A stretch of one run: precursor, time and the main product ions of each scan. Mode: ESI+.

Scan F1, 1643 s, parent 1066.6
m/z (Th)     intensity
544.4        1000
545.4        987
546.3        24
675.4        26
810.1        58
898.3        45
909.7        45
931.9        244

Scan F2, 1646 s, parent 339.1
m/z (Th)     intensity
184.8        69
186.4        74
207.1        76
208.9        74
211.1        82
215.1        100
225.1        111
226.1        126
235.2        75
239.2        100
240.4        100
281.2        119
284.8        74
292.9        101
295.2        84
296.9        129
298.4        70
306.1        111
311.1        387
320.1        785
321.2        1000
339.4        129

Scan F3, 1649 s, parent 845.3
m/z (Th)     intensity
514.6        737
535.5        238
589.4        461
599.2        196
684.0        502
686.5        355
726.8        328
730.4        207
732.5        344
759.0        181
776.4        1000
777.2        408
779.7        363
787.0        628
788.3        236
800.5        482
802.2        320
813.1        352
826.7        382
827.4        420
828.6        238
833.4        344

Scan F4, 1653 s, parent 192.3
m/z (Th)     intensity
57.8         191
95.1         79
105.4        147
109.2        63
115.7        98
132.9        1000
133.9        21
136.9        17
147.0        292
148.8        267
149.9        149
150.8        30
164.4        285
165.3        46
168.1        53
173.0        126
174.1        237
174.9        100
179.8        204
186.3        175
192.1        197

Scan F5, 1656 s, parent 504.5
m/z (Th)     intensity
230.0        144
253.4        141
321.0        269
346.8        312
353.0        176
356.5        134
378.3        122
389.3        158
408.3        175
435.4        285
436.8        117
459.2        331
475.4        130
476.4        161
477.2        166
482.1        198
484.9        239
486.0        1000
486.9        400
487.5        125
502.0        162
504.3        183

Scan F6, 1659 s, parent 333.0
m/z (Th)     intensity
118.6        55
130.9        406
145.7        72
148.7        322
171.4        131
176.5        50
217.2        250
218.3        49
228.1        93
246.4        55
247.1        1000
263.2        190
287.1        184
289.3        54
290.5        139
303.6        88
305.1        135
314.3        104
315.3        98
326.7        102
330.7        80
333.4        130

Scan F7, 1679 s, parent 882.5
m/z (Th)     intensity
327.1        940
328.3        485
427.5        255
441.2        311
505.5        834
508.2        458
615.4        527
625.0        714
713.1        263
720.5        249
738.7        351
747.1        264
769.0        306
794.0        272
814.0        435
824.9        327
836.1        532
855.1        286
856.8        278
858.9        332
863.6        1000
864.8        271

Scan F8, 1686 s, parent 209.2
m/z (Th)     intensity
95.1         246
116.5        150
121.0        239
125.0        237
127.0        132
133.3        145
138.0        209
138.9        242
148.9        344
151.0        346
153.0        958
164.0        140
166.9        652
167.9        430
180.8        1000
181.9        116
185.7        250
190.8        327
193.3        195
194.3        309
204.0        274
209.3        517

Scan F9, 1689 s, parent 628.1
m/z (Th)     intensity
353.3        232
366.8        342
370.2        305
405.0        796
419.4        533
485.2        444
496.5        533
506.4        217
510.5        446
515.8        263
538.2        657
539.7        201
542.1        517
551.2        649
570.5        433
592.6        475
600.3        686
608.8        315
610.2        1000
612.2        239
616.2        490
628.0        302

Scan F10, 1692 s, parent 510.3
m/z (Th)     intensity
179.1        125
327.1        419
328.2        148
331.5        64
354.4        78
409.4        60
447.5        106
450.1        73
462.2        132
463.8        234
464.9        60
465.9        446
478.5        65
479.2        110
480.1        153
481.0        181
481.9        174
483.9        506
491.2        142
492.4        1000
493.3        345
510.2        65

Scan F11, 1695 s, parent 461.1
m/z (Th)     intensity
148.9        130
205.0        100
214.3        148
251.4        314
291.7        179
315.4        240
332.1        369
357.1        104
360.0        249
362.6        214
363.4        502
379.0        546
381.4        1000
394.6        220
399.6        232
403.1        145
428.4        187
432.3        110
437.0        189
442.1        266
443.0        98
461.3        884

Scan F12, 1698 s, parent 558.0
m/z (Th)     intensity
192.3        295
247.0        293
271.1        601
310.9        360
372.8        404
380.9        257
396.0        298
404.7        220
482.2        248
485.6        302
488.8        422
506.3        298
508.9        285
511.9        347
513.0        444
514.8        461
527.4        344
529.3        595
530.3        532
539.0        1000
540.4        290
544.1        308

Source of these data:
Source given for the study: lichen-associated bacterial communities
MS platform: Ion trap LC/MS Thermo
Preparation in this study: Bacterial extracts analysed by LC-MS on a Thermo ion trap instrument in positive ionisation mode.
Study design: Extracts of bacteria associated with lichens were profiled by LC-MS in positive mode. The design has no explicit treatment groups; each run is a different isolate or community.
This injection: method: positive mode, ion trap LC-MS
Title: lichen-associated bacterial communities extracts positive mode
